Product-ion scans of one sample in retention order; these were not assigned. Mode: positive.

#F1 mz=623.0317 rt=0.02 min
strong (>30%): 477.989 540.006 558.019 623.033
medium (5-30%): 393.968 413.978 415.973 455.986 475.994 541.008

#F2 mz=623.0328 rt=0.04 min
strong (>30%): 477.988 540.006 623.033
medium (5-30%): 331.951 393.966 413.978 415.972 455.983 475.992 558.018

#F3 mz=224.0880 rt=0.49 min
strong (>30%): 105.071 130.068 132.082 178.076
medium (5-30%): 103.056 117.061 119.076 153.035 179.069 209.128

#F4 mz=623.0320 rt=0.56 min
strong (>30%): 477.988 540.006 558.016 623.034
medium (5-30%): 331.951 393.967 413.976 455.985 475.995 541.013

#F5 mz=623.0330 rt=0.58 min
strong (>30%): 477.989 540.006 558.016 623.034
medium (5-30%): 331.957 393.968 413.977 415.972 455.983 475.991

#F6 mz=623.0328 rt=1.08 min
strong (>30%): 477.990 540.006 558.019 623.032
medium (5-30%): 331.952 393.969 413.972 415.974 455.986 475.992

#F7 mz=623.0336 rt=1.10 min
strong (>30%): 477.985 540.006 558.018 623.032
medium (5-30%): 331.954 393.971 413.976 415.972 455.988 475.990

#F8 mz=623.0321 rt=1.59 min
strong (>30%): 477.988 540.006 558.017 623.032
medium (5-30%): 331.954 393.967 413.976 415.973 455.986 475.992

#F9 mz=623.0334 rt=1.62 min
strong (>30%): 477.988 540.005 623.032
medium (5-30%): 331.951 393.969 413.977 415.971 455.989 475.991 558.016

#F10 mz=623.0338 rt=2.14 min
strong (>30%): 477.989 540.007 623.033
medium (5-30%): 331.949 393.971 413.976 415.974 455.984 475.994 558.016

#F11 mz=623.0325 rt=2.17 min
strong (>30%): 477.989 540.006 558.018 623.032
medium (5-30%): 331.951 393.971 413.973 415.969 455.989 475.995

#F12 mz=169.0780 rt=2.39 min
strong (>30%): 169.075
medium (5-30%): 115.051 167.068
weak (<5%): 155.073

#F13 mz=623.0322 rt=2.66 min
strong (>30%): 477.989 540.007 558.016 623.032
medium (5-30%): 393.971 413.975 415.972 455.990 475.991 541.010

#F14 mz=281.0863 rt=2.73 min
strong (>30%): 108.045 124.089 204.045 213.113
medium (5-30%): 122.076 125.088 149.025 156.010 205.044 279.092

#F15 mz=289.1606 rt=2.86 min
strong (>30%): 129.102 132.958 158.061 178.075 186.095 234.072 248.096 256.098 256.140 268.914

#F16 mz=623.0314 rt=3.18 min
strong (>30%): 477.989 540.005 558.017 623.032
medium (5-30%): 331.952 393.968 413.975 415.974 455.983 475.995

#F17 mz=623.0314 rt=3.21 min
strong (>30%): 477.988 540.007 558.017 623.032
medium (5-30%): 331.953 393.966 413.977 415.974 455.986 475.993

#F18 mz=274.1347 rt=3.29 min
strong (>30%): 110.074 120.082
medium (5-30%): 103.057 121.086 162.107 166.063 207.123 235.085 235.113 257.092

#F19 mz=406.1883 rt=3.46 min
strong (>30%): 110.074 136.074 192.101 235.121 237.122 303.146
medium (5-30%): 174.087 207.129 285.125 400.199

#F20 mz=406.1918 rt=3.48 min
strong (>30%): 110.072 136.077 166.060 235.119 237.124 303.143
medium (5-30%): 120.079 192.100 285.131 400.193

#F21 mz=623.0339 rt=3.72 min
strong (>30%): 477.988 540.007 558.016 623.034
medium (5-30%): 331.955 393.970 413.976 415.973 455.988 475.992

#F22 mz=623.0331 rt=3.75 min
strong (>30%): 477.990 540.006 558.015 623.031
medium (5-30%): 331.952 393.968 413.979 415.971 455.988 475.995

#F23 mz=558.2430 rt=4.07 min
strong (>30%): 558.251
medium (5-30%): 104.111 148.008 150.005 469.221 502.229 537.265 556.312
weak (<5%): 213.151 436.324

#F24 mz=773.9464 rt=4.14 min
strong (>30%): 462.265 480.276
medium (5-30%): 337.251 463.268 464.267 481.280 498.287 499.290 516.296
weak (<5%): 338.255

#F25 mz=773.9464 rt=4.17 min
strong (>30%): 462.265 480.275
medium (5-30%): 337.251 463.269 464.267 481.280 498.286 499.290 516.297
weak (<5%): 338.255

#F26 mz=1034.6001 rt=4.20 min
strong (>30%): 462.266 463.269 480.276 498.287
medium (5-30%): 337.251 464.267 481.279 499.290 516.298 1031.595

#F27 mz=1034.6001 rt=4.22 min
strong (>30%): 462.266 463.269 480.276 498.287
medium (5-30%): 337.251 464.268 481.280 499.290 516.298 1031.594

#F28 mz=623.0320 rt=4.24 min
strong (>30%): 477.990 540.006 558.016 623.031
medium (5-30%): 331.953 393.969 413.976 415.972 455.985 475.993

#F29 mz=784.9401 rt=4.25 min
strong (>30%): 462.267 480.276 538.282 539.283
medium (5-30%): 337.251 463.270 481.281 498.287 502.260 520.270

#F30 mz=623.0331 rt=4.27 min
strong (>30%): 477.990 540.006 558.019 623.032
medium (5-30%): 393.971 413.977 415.971 455.986 475.994 541.011

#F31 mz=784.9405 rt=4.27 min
strong (>30%): 462.266 480.277 538.281 539.282
medium (5-30%): 337.251 463.270 481.282 498.288 520.270 540.287

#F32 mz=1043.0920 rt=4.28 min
strong (>30%): 462.265 480.276 498.287 516.297 538.279 1031.597
medium (5-30%): 481.281 499.291 539.286 1032.596

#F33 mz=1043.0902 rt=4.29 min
strong (>30%): 462.267 480.276 498.287 516.300 538.280 1031.591
medium (5-30%): 481.283 499.288 539.281 1032.598

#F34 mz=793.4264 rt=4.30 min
strong (>30%): 462.264 463.270 480.275 538.275
medium (5-30%): 337.250 481.279 498.286 516.301 539.280 560.263

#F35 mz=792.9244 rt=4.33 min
strong (>30%): 462.268 463.270 480.278 538.285
medium (5-30%): 337.249 481.284 498.287 516.294 539.284 560.264

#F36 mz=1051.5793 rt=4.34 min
strong (>30%): 538.282
medium (5-30%): 462.265 480.274 498.286 499.286 516.297 520.268 533.327 539.286 1031.599

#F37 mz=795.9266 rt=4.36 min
strong (>30%): 462.268 463.265 480.267 520.273 538.277 560.266
medium (5-30%): 337.254 498.297 502.253 539.281

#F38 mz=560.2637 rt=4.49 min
strong (>30%): 560.264
medium (5-30%): 148.007
weak (<5%): 302.023 368.941 437.328 502.263 503.280 554.256 558.087 558.260

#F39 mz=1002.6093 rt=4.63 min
strong (>30%): 464.281 465.285
medium (5-30%): 466.283 482.292
weak (<5%): 339.267 467.283 483.296 500.302

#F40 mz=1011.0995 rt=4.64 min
strong (>30%): 464.281 465.288 482.292 522.285
medium (5-30%): 483.296 500.304 504.270 523.289 524.290 999.601

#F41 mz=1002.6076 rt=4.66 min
strong (>30%): 464.281 465.284
medium (5-30%): 466.283 482.291
weak (<5%): 339.266 483.295 500.303

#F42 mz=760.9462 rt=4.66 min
strong (>30%): 464.281 465.285 522.285
medium (5-30%): 466.278 482.293 486.264 487.267 504.274 505.272 523.287

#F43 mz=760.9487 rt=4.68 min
strong (>30%): 464.283 465.284 522.283
medium (5-30%): 466.281 482.293 486.263 487.264 504.271 505.280 523.286

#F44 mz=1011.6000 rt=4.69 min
strong (>30%): 464.282 482.294 522.287
medium (5-30%): 462.270 465.283 483.296 500.303 504.275 523.292 524.286

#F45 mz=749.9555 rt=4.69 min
strong (>30%): 464.281 465.286
medium (5-30%): 339.266 466.283 482.291
weak (<5%): 126.022 465.209 483.290

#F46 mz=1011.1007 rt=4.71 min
strong (>30%): 464.281 482.289 522.286
medium (5-30%): 462.265 465.284 480.277 483.301 500.303 523.283 524.285

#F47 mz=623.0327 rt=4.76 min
strong (>30%): 477.988 540.005 558.019 623.033
medium (5-30%): 331.952 393.971 413.975 415.974 455.987 475.993

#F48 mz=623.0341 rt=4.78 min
strong (>30%): 477.989 540.007 558.017 623.033
medium (5-30%): 331.948 393.969 413.976 415.970 455.987 475.995

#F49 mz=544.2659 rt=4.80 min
strong (>30%): 544.266
weak (<5%): 146.099 184.079 205.960 219.176 300.131 369.297 381.306 526.259 542.247

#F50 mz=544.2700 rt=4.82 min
strong (>30%): 544.266
medium (5-30%): 371.211
weak (<5%): 104.104 148.009 184.072 316.167 421.017 525.296 541.249 542.249

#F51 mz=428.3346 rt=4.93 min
strong (>30%): 355.261 356.270
medium (5-30%): 159.121 199.146 213.164 247.164 261.182 279.214 355.190 373.279

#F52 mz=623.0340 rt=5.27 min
strong (>30%): 475.992 477.990 540.006 558.017 623.033
medium (5-30%): 393.970 413.978 415.970 455.989 541.011

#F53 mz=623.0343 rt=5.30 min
strong (>30%): 477.990 540.006 558.017 623.033
medium (5-30%): 331.955 393.971 413.981 455.984 475.990 541.012

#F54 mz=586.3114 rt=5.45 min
strong (>30%): 586.315
medium (5-30%): 584.279
weak (<5%): 129.105 335.124 463.274 543.279 544.278 558.027 568.307 583.265

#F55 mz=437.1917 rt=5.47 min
strong (>30%): 437.186
medium (5-30%): 114.082 115.087 158.095 175.117 268.153 303.106 377.263 378.307 420.325

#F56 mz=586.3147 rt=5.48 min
strong (>30%): 586.315
weak (<5%): 209.078 462.283 580.319 583.346 584.294

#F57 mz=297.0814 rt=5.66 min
strong (>30%): 266.996 283.032
medium (5-30%): 225.045 265.010 267.993 281.048 282.048 282.963 284.033 285.024

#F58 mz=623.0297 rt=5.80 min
strong (>30%): 477.992 540.005 623.032
medium (5-30%): 331.953 393.970 413.978 415.972 455.986 475.993 558.016

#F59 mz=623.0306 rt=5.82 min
strong (>30%): 477.990 540.006 558.015 623.036
medium (5-30%): 331.948 393.970 413.974 415.971 455.987 475.996

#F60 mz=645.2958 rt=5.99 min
strong (>30%): 319.222 349.059
medium (5-30%): 301.214 302.214 320.227 333.153 350.042 350.065 351.163
weak (<5%): 331.137

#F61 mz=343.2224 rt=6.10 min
strong (>30%): 283.231 283.265 327.075
medium (5-30%): 153.072 215.033 233.035 251.039 284.266 327.025 328.082

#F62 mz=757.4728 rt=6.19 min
strong (>30%): 757.469
medium (5-30%): 184.075
weak (<5%): 167.053 184.038 221.094 225.047 233.192 299.062 359.024 463.253

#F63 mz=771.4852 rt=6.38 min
strong (>30%): 771.487
weak (<5%): 292.234

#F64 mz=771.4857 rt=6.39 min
strong (>30%): 771.486

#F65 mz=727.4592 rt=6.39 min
strong (>30%): 727.459

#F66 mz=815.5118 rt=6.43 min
strong (>30%): 815.513

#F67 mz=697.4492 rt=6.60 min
strong (>30%): 697.449
weak (<5%): 184.073 307.253 375.247 695.427

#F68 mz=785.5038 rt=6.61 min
strong (>30%): 785.501
medium (5-30%): 184.073
weak (<5%): 133.086 165.096 185.080 262.231 305.245 306.243 782.565 783.471

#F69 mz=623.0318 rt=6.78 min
strong (>30%): 477.991 540.007 558.020 623.033
medium (5-30%): 331.949 393.970 413.977 455.993 475.994 541.003

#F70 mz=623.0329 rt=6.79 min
strong (>30%): 477.990 540.003 558.021 623.030
medium (5-30%): 331.953 393.971 413.971 455.988 475.992 541.002

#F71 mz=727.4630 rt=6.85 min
strong (>30%): 542.477 727.465
medium (5-30%): 146.984 184.075 377.251 543.498 666.483 667.463 667.496 725.445

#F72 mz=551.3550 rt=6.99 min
strong (>30%): 551.358
medium (5-30%): 184.076 465.244 549.338
weak (<5%): 121.048 197.076 339.228 463.237 502.240 549.269

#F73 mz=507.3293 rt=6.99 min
strong (>30%): 184.075 505.320
medium (5-30%): 104.110 125.014 177.013 232.094 243.126 388.313 421.224 505.245

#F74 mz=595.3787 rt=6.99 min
strong (>30%): 595.381
medium (5-30%): 593.375
weak (<5%): 105.078 133.108 296.126 375.221

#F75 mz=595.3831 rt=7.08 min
strong (>30%): 595.377
medium (5-30%): 265.186 412.369 413.335 509.276 593.396
weak (<5%): 184.972 412.323 481.289 593.331

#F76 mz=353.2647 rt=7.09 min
strong (>30%): 184.074 264.268
medium (5-30%): 95.020 125.000 149.067 185.073 265.273
weak (<5%): 115.067 124.113 143.008

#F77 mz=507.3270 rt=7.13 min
strong (>30%): 507.322
medium (5-30%): 155.067 184.074 373.203 505.351
weak (<5%): 126.013 199.101 342.111 416.008

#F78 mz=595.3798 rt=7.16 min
strong (>30%): 595.380
medium (5-30%): 184.069 349.226 593.395
weak (<5%): 123.077 200.055 218.152 349.198 412.360

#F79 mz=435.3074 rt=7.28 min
strong (>30%): 435.306
medium (5-30%): 433.294
weak (<5%): 149.014 359.022

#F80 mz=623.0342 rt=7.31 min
strong (>30%): 477.986 540.005 558.015 623.032
medium (5-30%): 289.946 393.970 413.975 455.985 475.991 541.008

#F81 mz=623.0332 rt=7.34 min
strong (>30%): 477.985 540.005 623.033
medium (5-30%): 331.956 393.968 413.971 415.976 455.983 475.995 558.020

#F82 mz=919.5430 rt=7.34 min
strong (>30%): 919.538
medium (5-30%): 149.057
weak (<5%): 150.064 184.055 184.074 293.232 325.211 916.509 916.608 917.549

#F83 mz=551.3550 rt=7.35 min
strong (>30%): 551.356
weak (<5%): 112.084 119.071 119.084 134.997 161.138 184.075 201.086 353.275 549.350

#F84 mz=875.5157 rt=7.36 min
strong (>30%): 875.518
medium (5-30%): 149.061
weak (<5%): 146.977 147.084 150.060 184.070 279.154 291.211 292.235 873.522

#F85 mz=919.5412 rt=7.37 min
strong (>30%): 919.542
medium (5-30%): 109.097 146.982 150.063 177.159 506.256 543.485 866.590
weak (<5%): 314.039 488.207

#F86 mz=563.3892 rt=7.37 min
strong (>30%): 563.394
medium (5-30%): 521.301
weak (<5%): 95.089 107.082 137.073 155.065 287.134 438.252 463.303 475.319

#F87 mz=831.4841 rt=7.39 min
strong (>30%): 831.486
medium (5-30%): 149.060 184.071
weak (<5%): 185.076 239.092 292.236 299.058 355.072 357.064 359.026

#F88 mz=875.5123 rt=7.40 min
strong (>30%): 875.518
medium (5-30%): 149.059 184.071
weak (<5%): 227.966 292.228 316.147 576.264 755.531 808.599

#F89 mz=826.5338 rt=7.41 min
strong (>30%): 149.061
medium (5-30%): 105.034 150.064 165.093 184.076 193.088 247.205 291.235 826.536
weak (<5%): 360.364

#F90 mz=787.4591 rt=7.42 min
strong (>30%): 184.073 787.460
medium (5-30%): 149.060 185.076
weak (<5%): 150.064

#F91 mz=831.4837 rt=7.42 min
strong (>30%): 184.073 831.491
medium (5-30%): 149.058 239.092 337.208 355.068
weak (<5%): 167.052 299.061 356.064 649.509

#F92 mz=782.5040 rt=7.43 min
strong (>30%): 146.982 149.060 184.073
medium (5-30%): 193.085 291.230 577.520 597.482 599.501 600.503 723.496

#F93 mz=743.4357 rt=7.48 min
strong (>30%): 743.435
medium (5-30%): 149.061
weak (<5%): 150.064 151.068 167.053 184.073 291.236 299.063 599.512 741.476

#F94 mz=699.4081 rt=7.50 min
strong (>30%): 184.073 699.408
weak (<5%): 124.999 149.062 150.062 151.066 697.446

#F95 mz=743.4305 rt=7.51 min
strong (>30%): 743.436
medium (5-30%): 149.059 184.070
weak (<5%): 148.069 149.034 151.057 247.202 313.265 603.529 741.472

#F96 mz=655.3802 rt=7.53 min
strong (>30%): 655.378
weak (<5%): 107.033 149.060 151.070 303.123 327.225 352.217 529.248 569.273 653.424

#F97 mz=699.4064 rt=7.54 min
strong (>30%): 184.074 699.409
weak (<5%): 124.998 149.066 327.216 697.457

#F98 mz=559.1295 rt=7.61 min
strong (>30%): 559.127
medium (5-30%): 223.060 225.045 227.044 287.014 299.063 300.056 301.058 357.059
weak (<5%): 286.002

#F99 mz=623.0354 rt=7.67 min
strong (>30%): 477.990 540.003 558.019 621.429 623.030
medium (5-30%): 289.940 393.969 413.978 415.967 475.990

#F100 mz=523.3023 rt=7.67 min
strong (>30%): 523.301
medium (5-30%): 184.076 397.161 521.347
weak (<5%): 148.005 187.039 193.083 248.075 277.106 521.397

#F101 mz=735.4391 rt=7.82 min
strong (>30%): 184.074
medium (5-30%): 185.077
weak (<5%): 183.994 184.010 200.948 216.919 261.213 268.003 698.919 733.456

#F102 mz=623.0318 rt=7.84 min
strong (>30%): 477.989 540.004 558.017 623.033
medium (5-30%): 331.954 393.969 413.973 415.975 455.987 475.993

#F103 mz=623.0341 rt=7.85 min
strong (>30%): 477.983 540.007 558.014 623.030
medium (5-30%): 351.959 393.976 415.971 455.988 475.993 541.008

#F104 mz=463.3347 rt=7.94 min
strong (>30%): 463.335
medium (5-30%): 196.122 223.063 242.286 247.108
weak (<5%): 225.025 294.322 377.199

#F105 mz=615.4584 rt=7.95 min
strong (>30%): 329.241 615.459
medium (5-30%): 330.245 335.218
weak (<5%): 317.210 329.154 331.249 336.222 347.258 613.438

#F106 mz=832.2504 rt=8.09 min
strong (>30%): 184.074
medium (5-30%): 239.095 299.061 300.077 355.027 355.067 357.066 359.008 359.038 373.084

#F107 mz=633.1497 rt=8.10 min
strong (>30%): 633.149
weak (<5%): 223.069 225.045 285.016 300.058 355.066 356.067 357.068 358.067 373.091

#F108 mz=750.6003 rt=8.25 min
strong (>30%): 413.265
medium (5-30%): 184.072 189.017 301.141 413.165 414.267
weak (<5%): 171.009 302.143 415.265

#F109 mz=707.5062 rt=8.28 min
strong (>30%): 184.073 707.507
weak (<5%): 184.034 184.895 185.082 186.078 200.954 375.190 393.296 704.929

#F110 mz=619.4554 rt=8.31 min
strong (>30%): 540.006 619.452
medium (5-30%): 331.953 393.969 455.981 476.000 477.991 539.951 558.015
weak (<5%): 335.220

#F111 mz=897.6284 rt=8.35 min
strong (>30%): 897.631
weak (<5%): 133.089 146.985 200.949 226.930 226.953 417.293 432.772 768.588 782.492

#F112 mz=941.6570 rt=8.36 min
strong (>30%): 941.658
medium (5-30%): 808.506 809.578
weak (<5%): 200.957 216.926 226.950 357.208 526.254 626.489 809.495

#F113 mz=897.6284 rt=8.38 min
strong (>30%): 897.627
weak (<5%): 200.951 226.953 239.161 286.918 352.878 357.206 372.045 466.304 810.566

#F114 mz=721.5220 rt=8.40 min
strong (>30%): 721.520
weak (<5%): 184.073

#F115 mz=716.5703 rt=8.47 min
strong (>30%): 184.071 264.268
medium (5-30%): 133.087 252.264 265.274 282.279 291.229 335.256 518.487 573.396

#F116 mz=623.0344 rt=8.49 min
strong (>30%): 540.004 623.037
medium (5-30%): 393.973 413.973 415.965 455.994 475.991 477.988 541.002 558.021

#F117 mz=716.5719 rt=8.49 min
strong (>30%): 184.075 252.265 264.267
medium (5-30%): 133.092 184.897 221.148 265.248 282.279 573.361 574.399

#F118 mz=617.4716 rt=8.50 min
strong (>30%): 335.220 617.469
medium (5-30%): 200.951 216.915 221.115 235.128 336.232 478.000 540.011 615.450

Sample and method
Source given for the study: animalia
MS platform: maXis
Preparation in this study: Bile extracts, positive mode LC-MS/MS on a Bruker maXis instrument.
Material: bile
Method: positive mode LC-MS/MS, maXis
Dataset: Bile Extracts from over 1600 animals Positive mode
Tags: Bile Acids, Animals, Bile Salts
Accession: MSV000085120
